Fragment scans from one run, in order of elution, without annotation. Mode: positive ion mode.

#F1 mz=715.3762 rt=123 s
> (155.0830, 21)
> (167.1178, 12)
> (173.0944, 13)
> (195.1112, 20)
> (224.1401, 12)
> (226.1186, 11)
> (252.1333, 15)
> (270.1454, 22)
> (349.1895, 26)
> (350.1903, 13)
> (365.1366, 13)
> (367.2022, 23)
> (446.2428, 15)
> (464.2520, 36)
> (465.2391, 16)
> (561.2994, 42)
> (691.1565, 10)
> (715.3760, 100)

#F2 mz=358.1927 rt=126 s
> (86.0962, 7)
> (105.0318, 11)
> (126.0533, 11)
> (127.0842, 33)
> (155.0809, 40)
> (163.0747, 100)
> (173.0924, 58)
> (181.0492, 12)
> (195.1096, 14)
> (209.0737, 9)
> (224.1354, 8)
> (252.1352, 36)
> (270.1450, 21)
> (271.1441, 14)
> (272.1462, 26)
> (294.1464, 8)
> (349.1873, 22)
> (350.1835, 14)

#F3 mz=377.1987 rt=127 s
> (127.0836, 25)
> (130.0510, 37)
> (147.0753, 100)
> (155.0825, 72)
> (156.0842, 24)
> (181.0889, 24)
> (183.1473, 22)
> (241.0788, 27)
> (252.1330, 40)
> (258.1064, 28)
> (270.1117, 24)
> (298.1082, 22)
> (315.1260, 31)
> (333.1478, 26)
> (337.2243, 41)
> (365.2159, 58)
> (372.1503, 40)
> (375.2464, 23)

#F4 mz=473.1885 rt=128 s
> (86.0956, 100)
> (116.0710, 42)
> (127.0869, 51)
> (134.0421, 66)
> (161.0972, 68)
> (173.0915, 50)
> (181.0576, 45)
> (241.1351, 41)
> (247.1294, 82)
> (252.1330, 43)
> (285.1722, 53)
> (294.1458, 88)
> (340.1530, 83)
> (341.1592, 59)
> (376.1893, 51)
> (411.2630, 45)
> (471.2680, 58)
> (473.1882, 56)

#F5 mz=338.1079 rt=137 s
> (143.1135, 16)
> (157.0606, 20)
> (163.0381, 22)
> (168.0793, 16)
> (179.1174, 19)
> (194.0900, 16)
> (216.0975, 17)
> (245.0872, 16)
> (260.0567, 16)
> (270.0858, 26)
> (277.3438, 17)
> (292.2063, 16)
> (319.1654, 16)
> (319.1953, 16)
> (322.1275, 16)
> (322.1648, 30)
> (336.1795, 21)
> (338.1108, 100)

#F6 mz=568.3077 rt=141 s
> (186.0849, 15)
> (251.1242, 100)
> (252.1283, 33)
> (253.1279, 12)
> (257.1668, 13)
> (266.1115, 16)
> (279.1328, 27)
> (281.1017, 11)
> (283.1367, 13)
> (286.1785, 18)
> (323.1537, 11)
> (337.1041, 23)
> (338.1041, 22)
> (376.1880, 17)
> (383.2308, 24)
> (384.2308, 16)
> (565.3168, 11)
> (568.3087, 52)

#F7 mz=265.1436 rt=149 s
> (93.0707, 18)
> (107.0868, 11)
> (109.0637, 16)
> (125.0581, 15)
> (151.0603, 12)
> (159.0752, 24)
> (159.1150, 14)
> (175.1109, 11)
> (187.1128, 20)
> (189.0824, 15)
> (193.0875, 23)
> (205.0805, 11)
> (213.1287, 13)
> (247.0953, 13)
> (247.1343, 35)
> (249.1140, 15)
> (249.1551, 11)
> (265.1443, 100)

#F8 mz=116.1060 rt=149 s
> (97.0809, 7)
> (97.9918, 4)
> (116.1055, 100)

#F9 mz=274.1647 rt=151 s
> (95.0851, 22)
> (112.0756, 23)
> (114.0543, 55)
> (123.0807, 22)
> (142.0504, 27)
> (143.1042, 33)
> (146.0812, 23)
> (160.0621, 41)
> (171.1022, 28)
> (181.0887, 35)
> (182.1441, 23)
> (241.2340, 22)
> (248.1493, 23)
> (254.0775, 22)
> (258.1523, 31)
> (265.0886, 47)
> (267.1696, 25)
> (274.1647, 100)

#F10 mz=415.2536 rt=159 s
> (89.0578, 57)
> (132.1037, 48)
> (133.0869, 99)
> (177.1103, 100)
> (213.1214, 65)
> (239.1195, 77)
> (243.0606, 54)
> (245.1377, 53)
> (305.0250, 49)
> (305.0979, 46)
> (320.1609, 46)
> (379.2541, 47)
> (381.1922, 48)
> (387.1533, 60)
> (398.6822, 46)
> (399.2245, 75)
> (413.2214, 72)
> (415.2554, 69)

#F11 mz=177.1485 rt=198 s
> (99.0812, 7)
> (101.0943, 100)
> (101.9049, 4)
> (102.0675, 7)
> (102.1036, 6)
> (110.0564, 9)
> (117.0867, 11)
> (118.0912, 8)
> (119.0848, 8)
> (134.9730, 8)
> (139.1080, 9)
> (140.1345, 9)
> (141.0844, 11)
> (142.1016, 5)
> (149.1027, 10)
> (159.0827, 9)
> (159.1391, 28)
> (177.1485, 20)

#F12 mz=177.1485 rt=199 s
> (85.0512, 32)
> (89.0365, 26)
> (99.0792, 30)
> (101.0935, 100)
> (102.0976, 38)
> (104.9311, 12)
> (117.0953, 31)
> (119.0501, 33)
> (133.0607, 27)
> (133.0813, 25)
> (159.1384, 25)
> (160.0369, 21)
> (177.1446, 96)

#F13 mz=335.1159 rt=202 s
> (105.0322, 10)
> (106.0355, 9)
> (130.0657, 11)
> (149.0586, 18)
> (150.0639, 13)
> (160.9873, 10)
> (176.0683, 15)
> (192.0986, 12)
> (215.0188, 9)
> (222.0758, 14)
> (230.0709, 100)
> (231.0711, 11)
> (249.0404, 9)
> (267.0547, 11)
> (285.0707, 11)
> (299.1487, 8)
> (319.1973, 8)
> (333.1841, 8)

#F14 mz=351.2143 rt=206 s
> (99.0394, 5)
> (149.0562, 6)
> (151.0977, 6)
> (183.1516, 5)
> (205.0520, 5)
> (209.1187, 5)
> (235.0923, 6)
> (252.1737, 4)
> (283.2507, 5)
> (293.1140, 4)
> (311.1160, 7)
> (326.6957, 5)
> (332.2269, 6)
> (333.2046, 6)
> (333.2958, 5)
> (335.1504, 5)
> (349.1585, 6)
> (351.2149, 100)

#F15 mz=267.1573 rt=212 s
> (95.0826, 10)
> (97.0749, 11)
> (118.8395, 11)
> (122.0969, 11)
> (135.0766, 10)
> (155.1045, 27)
> (169.1219, 17)
> (188.1077, 10)
> (195.1241, 10)
> (222.1135, 10)
> (231.0987, 11)
> (240.1392, 10)
> (248.1387, 11)
> (248.1942, 18)
> (249.1488, 13)
> (249.1806, 10)
> (250.1857, 13)
> (267.1573, 100)

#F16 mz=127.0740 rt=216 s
> (83.0475, 100)
> (85.0601, 16)
> (99.0782, 14)
> (108.0404, 20)
> (109.0665, 23)
> (109.0988, 17)
> (127.0738, 82)

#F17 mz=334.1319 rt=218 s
> (95.0856, 7)
> (99.0434, 7)
> (105.0313, 12)
> (118.0328, 8)
> (122.0249, 6)
> (130.0618, 6)
> (135.0810, 10)
> (149.0597, 100)
> (150.0618, 19)
> (151.0639, 9)
> (151.0967, 7)
> (164.0374, 34)
> (167.0667, 6)
> (210.1489, 12)
> (222.0726, 6)
> (274.1106, 6)
> (316.1232, 10)
> (332.1801, 11)

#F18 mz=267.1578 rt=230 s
> (91.0527, 16)
> (95.0816, 13)
> (110.0978, 13)
> (123.1138, 16)
> (167.0704, 13)
> (167.1064, 19)
> (183.0998, 17)
> (187.0758, 13)
> (189.1260, 15)
> (192.1120, 14)
> (203.1407, 15)
> (220.1916, 13)
> (248.1577, 19)
> (249.1131, 16)
> (249.1474, 34)
> (251.1330, 13)
> (251.1651, 26)
> (267.1551, 100)

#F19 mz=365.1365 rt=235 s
> (113.0932, 12)
> (125.0961, 11)
> (132.0788, 10)
> (133.0714, 11)
> (167.0723, 12)
> (247.1268, 10)
> (275.1438, 11)
> (290.2148, 12)
> (311.2166, 14)
> (313.1797, 10)
> (313.2211, 11)
> (330.7039, 12)
> (346.2798, 20)
> (347.2821, 19)
> (349.1971, 10)
> (363.1746, 12)
> (363.2112, 15)
> (365.1373, 100)

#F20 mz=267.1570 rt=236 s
> (96.0865, 20)
> (98.0627, 16)
> (127.0780, 21)
> (148.0630, 17)
> (149.0967, 18)
> (163.1148, 20)
> (180.0631, 16)
> (184.1107, 18)
> (203.1098, 17)
> (229.1629, 17)
> (231.1407, 24)
> (233.1462, 26)
> (234.1063, 16)
> (248.1602, 20)
> (248.1891, 17)
> (249.1500, 19)
> (253.1913, 20)
> (267.1584, 100)

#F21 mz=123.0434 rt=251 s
> (79.0528, 20)
> (80.0541, 16)
> (102.0313, 19)
> (105.0306, 19)
> (105.0685, 22)
> (123.0435, 100)

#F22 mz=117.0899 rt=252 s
> (116.1044, 40)
> (117.0649, 40)
> (117.0886, 100)
> (117.1036, 98)

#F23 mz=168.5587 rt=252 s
> (105.0318, 100)
> (108.0839, 34)
> (123.1177, 56)
> (130.9955, 39)
> (141.0179, 41)
> (141.0516, 46)
> (149.0998, 27)
> (149.1411, 36)
> (151.0260, 41)
> (151.0749, 59)
> (157.0505, 76)
> (159.0648, 36)
> (166.0570, 54)

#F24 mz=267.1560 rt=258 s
> (107.0869, 17)
> (111.1117, 14)
> (113.0574, 15)
> (121.0986, 16)
> (125.0557, 14)
> (149.0586, 17)
> (163.0937, 17)
> (190.1716, 17)
> (193.1216, 15)
> (198.1680, 15)
> (206.1407, 22)
> (248.2000, 39)
> (249.1052, 20)
> (249.1512, 40)
> (249.1835, 15)
> (249.2283, 15)
> (250.1895, 16)
> (267.1567, 100)

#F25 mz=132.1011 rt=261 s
> (86.0963, 71)
> (86.1213, 19)
> (105.0694, 11)
> (132.1006, 100)

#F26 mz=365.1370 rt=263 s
> (107.0531, 7)
> (149.0563, 10)
> (151.1101, 8)
> (153.0950, 7)
> (181.1182, 7)
> (209.0206, 10)
> (209.0968, 7)
> (213.1259, 6)
> (219.0076, 7)
> (236.0985, 7)
> (239.0533, 8)
> (301.1768, 8)
> (305.1338, 7)
> (311.2256, 9)
> (315.6599, 7)
> (327.2506, 7)
> (363.2176, 8)
> (365.1358, 100)

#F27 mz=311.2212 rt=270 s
> (93.0699, 56)
> (111.0783, 64)
> (118.0823, 39)
> (123.0786, 59)
> (123.1173, 62)
> (195.1409, 38)
> (252.1958, 43)
> (259.1662, 50)
> (277.1484, 38)
> (277.2115, 45)
> (292.1925, 44)
> (293.2127, 66)
> (295.1855, 38)
> (295.2268, 55)
> (309.1669, 46)
> (309.2073, 40)
> (309.2343, 41)
> (311.2178, 100)

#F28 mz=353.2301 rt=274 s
> (111.1139, 7)
> (117.0671, 8)
> (118.0839, 8)
> (119.0868, 9)
> (137.1028, 7)
> (179.0343, 34)
> (182.0745, 9)
> (183.1006, 8)
> (235.0945, 8)
> (235.1309, 10)
> (238.1474, 8)
> (249.1478, 8)
> (295.1597, 8)
> (315.2256, 7)
> (338.2286, 8)
> (351.2164, 43)
> (351.7188, 8)
> (353.2299, 100)

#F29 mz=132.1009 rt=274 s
> (86.0947, 71)
> (87.1000, 17)
> (90.9466, 12)
> (113.0606, 8)
> (113.9617, 9)
> (114.9667, 8)
> (132.1013, 100)

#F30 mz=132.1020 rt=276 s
> (86.0950, 59)
> (93.9723, 1)
> (97.0416, 16)
> (113.9621, 23)
> (114.0626, 10)
> (114.9645, 10)
> (115.0711, 5)
> (132.0999, 100)

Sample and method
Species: Homo sapiens
MS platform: maXis
Preparation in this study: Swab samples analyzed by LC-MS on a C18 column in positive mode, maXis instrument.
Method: C18 column, positive mode, maXis
Material: swab, mouth
Data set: Surferbiome London
Tags: surferbiome, american gut
Accession: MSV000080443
